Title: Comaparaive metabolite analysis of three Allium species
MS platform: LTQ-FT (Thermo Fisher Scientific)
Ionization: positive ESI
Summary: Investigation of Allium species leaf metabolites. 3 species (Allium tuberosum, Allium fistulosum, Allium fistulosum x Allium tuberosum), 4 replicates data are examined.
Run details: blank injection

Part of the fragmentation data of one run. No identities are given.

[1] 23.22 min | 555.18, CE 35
mz|rel_int
356.02|222
370.88|419
371.93|999
386.83|129
420.98|130
461.32|138
467.04|157
469.27|150
474.49|159
477.75|238
499.44|162
509.03|351
511.78|153
519.80|475
531.90|150
536.10|471
537.00|629
538.71|223
540.03|339
540.93|137
542.56|315
548.45|640

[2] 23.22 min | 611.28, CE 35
mz|rel_int
195.13|132
196.21|61
224.23|24
236.15|60
237.19|39
365.27|53
366.26|120
368.27|51
369.25|110
397.24|399
398.24|999
399.28|132
435.14|30
436.17|75
437.15|133
448.20|419
449.21|934
450.23|188
578.23|321
579.28|90
592.31|36
593.34|48

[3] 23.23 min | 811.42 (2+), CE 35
mz|rel_int
456.23|45
666.10|175
680.10|817
681.02|172
722.62|275
728.52|65
736.35|888
737.00|999
737.91|110
788.13|274
789.03|73
793.22|154
794.08|97
801.72|129
994.47|63
1065.51|123
1066.57|66
1164.63|235
1165.58|196
1166.56|81
1221.54|131
1222.62|77

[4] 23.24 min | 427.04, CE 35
mz|rel_int
278.16|73
279.12|20
352.04|23
383.14|22
394.98|75
410.96|999
411.97|160

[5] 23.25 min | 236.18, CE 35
mz|rel_int
86.10|448
87.16|244
151.12|89
166.11|999
221.10|26

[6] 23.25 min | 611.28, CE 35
mz|rel_int
195.09|157
196.09|59
236.15|70
237.19|47
365.17|64
366.17|123
367.19|33
368.21|52
369.24|93
397.22|418
398.26|999
399.36|167
436.19|79
437.18|145
438.21|30
448.19|398
449.21|958
450.22|209
578.24|309
579.36|87
592.35|29
593.33|41

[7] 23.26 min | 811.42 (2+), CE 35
mz|rel_int
308.19|52
666.08|213
679.83|446
680.51|521
722.37|120
722.98|186
728.07|69
736.29|999
736.92|807
737.57|274
788.14|271
788.96|77
793.59|132
801.80|92
994.40|55
1065.49|127
1066.47|76
1164.52|292
1165.59|198
1166.48|53
1221.63|112
1222.61|73

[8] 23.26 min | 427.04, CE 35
mz|rel_int
278.16|67
383.16|31
385.89|26
394.96|40
408.33|21
409.30|21
410.96|999
412.09|152

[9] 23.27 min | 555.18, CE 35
mz|rel_int
355.20|99
356.08|182
370.95|480
371.96|999
452.26|152
457.98|112
469.20|105
482.19|118
498.62|114
508.65|161
513.68|105
520.04|211
521.39|113
529.15|112
531.66|154
532.70|124
534.43|127
536.86|350
537.97|229
539.57|310
541.08|127
542.90|113

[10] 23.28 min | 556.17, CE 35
mz|rel_int
331.04|460
356.97|293
371.11|246
372.12|349
373.03|954
403.84|237
495.87|223
503.14|149
509.78|908
511.76|489
512.63|242
518.01|160
524.41|302
527.54|185
528.93|217
531.03|178
538.12|959
539.03|550
540.92|610
541.93|999
543.04|201
546.76|400

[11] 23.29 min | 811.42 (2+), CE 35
mz|rel_int
308.21|35
666.08|112
679.80|268
680.56|344
722.71|132
723.61|34
727.66|59
736.57|999
737.49|199
788.14|160
788.89|48
793.19|77
794.11|38
801.56|76
994.47|48
1065.50|70
1066.59|48
1164.56|177
1165.58|116
1166.55|31
1221.57|74
1222.60|47

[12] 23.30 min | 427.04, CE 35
mz|rel_int
278.12|58
381.00|22
383.08|20
395.11|56
408.25|33
409.12|34
410.96|999
412.02|136

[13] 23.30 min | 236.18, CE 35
mz|rel_int
86.12|440
87.22|220
151.20|70
166.15|999
221.18|37

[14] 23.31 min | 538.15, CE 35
mz|rel_int
281.53|89
295.76|50
311.14|62
326.08|89
431.44|62
444.85|63
445.92|254
464.36|48
465.70|65
469.95|204
478.10|46
491.36|190
492.15|67
496.97|71
505.07|118
507.05|139
511.58|38
517.82|60
519.94|999
520.95|60
522.01|231
522.93|84

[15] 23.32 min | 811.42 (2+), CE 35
mz|rel_int
666.02|133
666.96|39
679.78|260
680.53|292
681.44|33
722.58|122
723.62|40
727.72|52
736.58|999
737.60|242
787.80|125
788.60|98
793.06|42
794.03|57
801.66|35
994.57|34
1065.49|66
1066.57|36
1164.54|159
1165.57|111
1221.57|63
1222.57|45

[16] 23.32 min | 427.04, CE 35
mz|rel_int
278.12|81
381.11|24
383.02|22
384.04|21
385.53|29
395.04|112
396.18|29
409.12|28
410.93|999
411.98|235
426.95|28

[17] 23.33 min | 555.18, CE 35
mz|rel_int
356.13|191
369.04|89
371.03|602
372.04|999
403.25|104
426.32|156
452.53|100
458.19|93
467.56|163
472.31|157
508.96|422
519.83|250
527.16|146
528.06|98
529.17|147
535.59|215
536.44|134
537.20|366
538.20|168
539.99|121
542.60|151
548.65|419

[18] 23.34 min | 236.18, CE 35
mz|rel_int
86.13|409
87.14|222
151.17|90
166.05|999
221.13|29

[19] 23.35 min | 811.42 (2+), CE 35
mz|rel_int
439.10|43
665.79|50
666.52|86
679.82|216
680.50|310
722.63|107
723.56|45
727.76|47
736.57|999
737.48|218
788.14|223
788.87|53
793.15|54
793.95|40
801.64|59
995.61|41
1065.51|67
1066.59|50
1164.54|185
1165.57|130
1221.65|63
1222.65|51

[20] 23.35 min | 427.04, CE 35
mz|rel_int
278.15|79
382.90|39
394.91|44
409.13|27
410.99|999
412.09|139

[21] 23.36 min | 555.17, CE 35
mz|rel_int
223.23|176
356.00|264
370.96|755
372.01|999
412.03|185
452.27|296
457.52|324
475.53|174
484.10|296
498.41|289
508.86|691
510.95|200
520.01|193
528.68|169
533.51|161
534.26|231
536.23|281
537.14|757
538.16|416
539.99|267
540.90|251
543.19|757

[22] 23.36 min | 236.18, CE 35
mz|rel_int
86.11|440
87.12|236
151.08|98
166.10|999
221.08|43

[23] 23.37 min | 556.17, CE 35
mz|rel_int
357.27|144
370.98|250
372.02|113
373.13|525
407.25|113
426.27|109
435.27|164
441.03|241
475.27|160
485.31|135
488.13|101
495.89|172
509.63|327
511.99|187
525.62|130
526.78|259
537.40|209
538.56|999
539.35|294
540.74|247
541.88|717
546.88|162

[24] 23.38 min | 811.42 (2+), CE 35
mz|rel_int
308.26|30
665.81|52
666.56|70
680.11|528
681.08|63
722.37|72
723.06|68
727.66|34
736.62|999
737.57|182
787.87|113
788.61|147
793.20|78
794.09|43
801.71|62
1065.51|56
1066.48|37
1164.55|168
1165.54|90
1166.58|40
1221.56|60
1222.59|42

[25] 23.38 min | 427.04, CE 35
mz|rel_int
278.21|137
308.07|21
338.09|20
354.22|22
380.83|45
382.94|28
395.06|36
409.19|73
410.33|88
410.95|999
411.98|305
418.91|25

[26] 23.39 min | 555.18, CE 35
mz|rel_int
229.37|128
356.07|223
365.46|106
371.26|830
371.95|999
425.73|108
458.07|124
467.29|213
468.98|140
491.36|175
506.25|146
508.71|567
520.03|154
527.99|102
532.29|118
535.59|190
536.40|120
537.24|539
538.26|300
539.33|160
539.98|128
547.46|170

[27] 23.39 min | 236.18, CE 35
mz|rel_int
86.11|418
87.11|216
151.07|75
166.06|999
221.28|35

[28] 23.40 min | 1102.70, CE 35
mz|rel_int
339.16|52
391.30|39
485.28|195
486.33|225
504.18|58
607.24|90
608.24|50
647.29|203
648.39|119
665.20|756
666.24|999
746.32|40
834.30|77
835.45|41
860.35|44
892.40|68
893.52|68
971.45|50
989.51|69
1044.53|279
1074.69|58
1084.60|494

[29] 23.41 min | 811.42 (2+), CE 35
mz|rel_int
308.21|27
665.78|63
666.55|80
680.07|496
680.98|92
722.60|113
727.92|30
736.59|999
737.47|180
788.08|164
789.16|58
793.20|65
793.85|41
801.93|46
994.45|43
1065.51|76
1066.59|33
1164.61|166
1165.61|102
1166.59|35
1221.54|74
1222.65|41

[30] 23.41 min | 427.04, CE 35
mz|rel_int
278.14|101
383.13|38
385.91|23
394.95|65
396.06|24
409.16|21
410.95|999
412.04|144

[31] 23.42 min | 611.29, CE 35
mz|rel_int
195.08|139
196.07|64
236.24|68
237.11|42
337.20|30
365.25|60
366.26|101
368.17|58
369.20|89
397.27|446
398.28|999
399.28|171
435.18|33
436.19|96
437.16|137
448.17|432
449.22|979
450.23|237
578.20|348
579.27|121
592.51|39
593.27|42

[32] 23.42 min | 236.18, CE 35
mz|rel_int
86.11|410
87.11|225
151.11|81
166.11|999
221.11|31

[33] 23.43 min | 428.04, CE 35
mz|rel_int
185.31|36
269.13|42
278.18|34
279.15|48
324.18|23
353.17|52
369.66|25
371.08|23
382.17|26
386.80|77
391.20|26
396.19|59
397.05|59
399.08|26
400.09|33
409.19|59
410.06|50
411.04|173
412.06|999
413.01|300
418.68|31
419.46|35

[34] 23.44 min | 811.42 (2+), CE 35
mz|rel_int
666.11|225
680.10|807
681.01|160
722.60|218
723.61|47
727.74|98
736.37|999
737.06|956
737.98|53
788.13|384
789.10|68
793.16|144
794.26|75
801.75|103
994.41|46
1065.52|126
1066.56|69
1164.54|289
1165.53|151
1166.65|53
1221.55|117
1222.65|60

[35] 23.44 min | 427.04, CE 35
mz|rel_int
278.19|85
382.01|21
395.06|43
396.11|29
408.34|28
409.20|47
410.96|999
412.06|102

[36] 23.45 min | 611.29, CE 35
mz|rel_int
195.15|148
196.19|70
236.21|69
237.26|58
365.26|69
366.25|106
367.22|30
368.26|66
369.21|75
397.30|420
398.31|896
399.36|149
436.27|81
437.22|102
448.20|383
449.25|999
450.27|191
577.61|40
578.31|316
579.34|90
592.44|30
593.38|46

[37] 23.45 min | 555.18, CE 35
mz|rel_int
355.11|150
355.97|227
370.40|133
371.01|220
372.00|999
451.47|117
467.56|176
505.58|358
506.35|149
508.67|271
509.50|224
511.08|153
513.84|147
519.89|204
528.16|117
534.78|221
536.32|382
537.35|235
538.22|425
539.84|444
541.01|147
548.36|163

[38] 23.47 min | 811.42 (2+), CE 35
mz|rel_int
456.31|36
666.11|215
679.78|443
680.61|536
722.37|97
723.15|134
727.68|59
736.34|930
737.06|999
788.17|284
789.09|74
792.81|45
793.64|117
801.72|98
994.50|63
1065.52|130
1066.51|64
1164.52|280
1165.57|143
1166.61|48
1221.56|106
1222.58|78

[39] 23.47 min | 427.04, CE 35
mz|rel_int
278.09|68
367.23|23
381.08|22
382.95|26
395.09|57
396.17|21
408.37|26
409.18|29
410.94|999
411.98|101

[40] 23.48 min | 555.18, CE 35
mz|rel_int
356.08|123
370.91|803
371.96|999
389.06|123
407.24|155
421.42|118
427.14|128
458.37|130
467.72|251
505.50|123
508.75|132
509.88|114
519.53|354
530.29|118
534.88|115
536.73|591
537.42|143
538.30|287
539.85|223
542.79|113
547.49|137
548.51|269

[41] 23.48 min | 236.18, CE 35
mz|rel_int
86.08|397
87.07|213
151.06|85
166.12|999
221.15|32

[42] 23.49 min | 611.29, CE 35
mz|rel_int
195.07|130
196.21|62
236.14|60
237.21|42
365.22|67
366.21|128
367.17|39
368.20|59
369.19|84
397.24|422
398.27|999
399.37|202
435.25|39
436.37|79
437.17|126
448.14|434
449.20|991
450.20|247
578.18|309
579.29|97
592.24|29
593.18|54

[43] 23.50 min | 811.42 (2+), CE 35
mz|rel_int
308.20|50
666.11|181
666.99|54
680.13|812
680.95|163
722.65|252
727.72|65
736.41|999
737.03|815
737.97|84
788.09|320
789.02|61
793.49|155
801.71|99
994.46|61
1065.51|134
1066.62|86
1164.57|281
1165.59|180
1166.59|54
1221.50|104
1222.46|75

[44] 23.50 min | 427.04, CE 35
mz|rel_int
278.02|64
353.40|22
383.08|26
394.99|64
409.16|31
410.94|999
411.99|181
412.81|29

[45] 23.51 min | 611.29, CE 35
mz|rel_int
195.08|151
196.16|77
236.23|63
237.19|33
365.22|61
366.21|131
367.20|51
368.23|54
369.29|121
397.24|467
398.22|994
399.24|186
435.21|31
436.29|72
437.19|123
448.19|432
449.20|999
450.29|196
578.23|330
579.25|69
592.26|40
593.31|36

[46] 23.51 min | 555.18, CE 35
mz|rel_int
371.10|570
372.06|999
426.91|299
452.40|223
458.14|119
467.40|223
476.66|163
496.74|126
508.67|387
510.16|187
511.85|148
513.78|152
519.28|219
519.97|208
534.72|435
536.12|163
537.20|606
538.18|354
539.24|183
540.09|152
542.99|188
548.71|456

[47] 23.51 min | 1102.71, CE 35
mz|rel_int
339.20|70
357.33|35
485.34|167
486.30|152
487.13|34
505.35|37
607.27|134
608.34|116
647.25|165
648.32|187
665.29|888
666.30|999
745.44|30
892.06|61
892.94|82
970.31|29
971.48|105
989.56|32
1044.43|202
1074.66|91
1084.09|81
1084.72|288

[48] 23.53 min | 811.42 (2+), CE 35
mz|rel_int
308.26|46
666.10|238
679.78|423
680.52|436
722.62|201
723.52|47
727.73|70
728.44|53
736.34|999
737.05|799
788.12|322
789.01|46
793.23|121
794.08|69
801.69|87
994.54|63
1065.53|105
1066.60|64
1164.49|249
1165.53|142
1221.51|84
1222.61|69

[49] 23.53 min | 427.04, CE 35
mz|rel_int
278.11|86
381.02|23
394.96|44
408.18|22
409.09|33
410.95|999
412.02|139

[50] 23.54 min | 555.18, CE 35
mz|rel_int
355.93|311
370.82|624
371.94|999
388.07|264
426.90|326
451.87|143
458.26|210
508.68|481
511.72|258
519.70|408
525.63|146
531.41|154
534.27|217
536.09|316
537.55|539
538.41|225
539.38|367
540.28|314
542.97|436
545.37|145
548.43|649
554.92|180

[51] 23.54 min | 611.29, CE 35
mz|rel_int
174.14|24
195.15|144
196.21|51
236.17|59
237.22|55
337.43|32
365.20|48
366.22|151
368.28|47
369.27|63
397.23|395
398.28|988
399.27|216
436.18|89
437.16|150
448.20|453
449.19|999
450.28|258
578.28|313
579.24|91
592.29|27
593.38|54

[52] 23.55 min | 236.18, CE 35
mz|rel_int
86.13|389
87.13|265
151.07|73
166.09|999
221.11|37

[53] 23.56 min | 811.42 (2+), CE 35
mz|rel_int
666.10|212
667.01|51
679.89|470
680.54|420
681.43|48
722.64|172
723.48|44
728.22|45
736.33|915
737.09|999
788.07|295
789.04|64
793.55|117
801.73|87
994.46|55
1065.47|112
1066.53|75
1164.53|276
1165.52|180
1166.55|51
1221.54|95
1222.62|86

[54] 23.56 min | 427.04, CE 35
mz|rel_int
278.17|68
341.20|25
360.04|21
366.93|21
380.98|40
395.08|55
408.27|22
409.20|40
410.99|999
412.13|155
412.88|24

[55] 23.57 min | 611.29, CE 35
mz|rel_int
195.09|135
196.13|65
236.06|48
237.20|42
365.25|61
366.19|120
367.19|36
368.28|62
369.28|103
397.24|388
398.23|999
399.30|190
435.30|28
436.30|70
437.15|121
448.26|459
449.21|934
450.29|231
578.22|301
579.33|90
592.25|28
593.33|38

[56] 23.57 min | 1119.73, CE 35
mz|rel_int
665.01|396
907.41|342
1045.71|402
1084.02|451
1091.09|335
1104.99|999

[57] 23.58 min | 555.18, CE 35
mz|rel_int
356.08|239
370.83|667
371.94|999
457.96|202
461.65|272
508.76|353
511.14|276
511.94|199
519.21|200
519.88|286
528.10|252
533.13|193
534.30|290
536.16|350
537.13|488
538.14|477
539.24|184
540.12|302
540.90|250
542.43|340
543.61|450
548.43|516

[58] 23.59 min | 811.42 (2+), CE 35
mz|rel_int
666.01|104
666.82|25
680.13|416
680.99|113
722.42|74
723.17|74
728.07|42
736.59|999
737.49|187
788.10|194
788.99|73
793.22|58
794.08|40
801.65|53
994.43|28
995.50|24
1065.46|51
1066.59|42
1164.51|158
1165.54|111
1221.66|72
1222.64|42

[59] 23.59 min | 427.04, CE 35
mz|rel_int
278.09|97
381.25|25
382.85|24
395.02|58
396.02|23
410.95|999
412.03|136

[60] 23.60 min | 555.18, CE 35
mz|rel_int
229.66|323
355.05|130
371.00|792
372.08|999
458.04|157
474.75|205
491.30|175
508.78|261
511.68|193
513.76|149
519.10|216
520.10|218
531.33|178
534.48|164
536.33|162
537.36|439
538.23|271
538.93|220
539.86|177
543.21|372
548.52|170
549.58|157

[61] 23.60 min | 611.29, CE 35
mz|rel_int
195.14|141
196.14|64
236.09|62
237.24|39
365.26|64
366.25|125
367.10|34
368.27|53
369.22|87
397.26|415
398.25|999
399.27|168
435.41|32
436.23|72
437.21|121
448.21|419
449.22|988
450.28|196
578.28|334
579.27|87
592.22|30
593.24|41

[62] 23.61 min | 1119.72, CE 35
mz|rel_int
835.31|999

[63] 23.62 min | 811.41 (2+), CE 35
mz|rel_int
666.06|129
667.01|35
679.78|255
680.54|270
681.55|37
722.66|131
727.99|54
736.60|999
737.52|193
788.10|182
788.92|50
793.24|75
794.04|49
801.81|84
994.39|29
1065.46|74
1066.48|49
1164.55|157
1165.58|100
1166.65|32
1221.59|80
1222.59|41
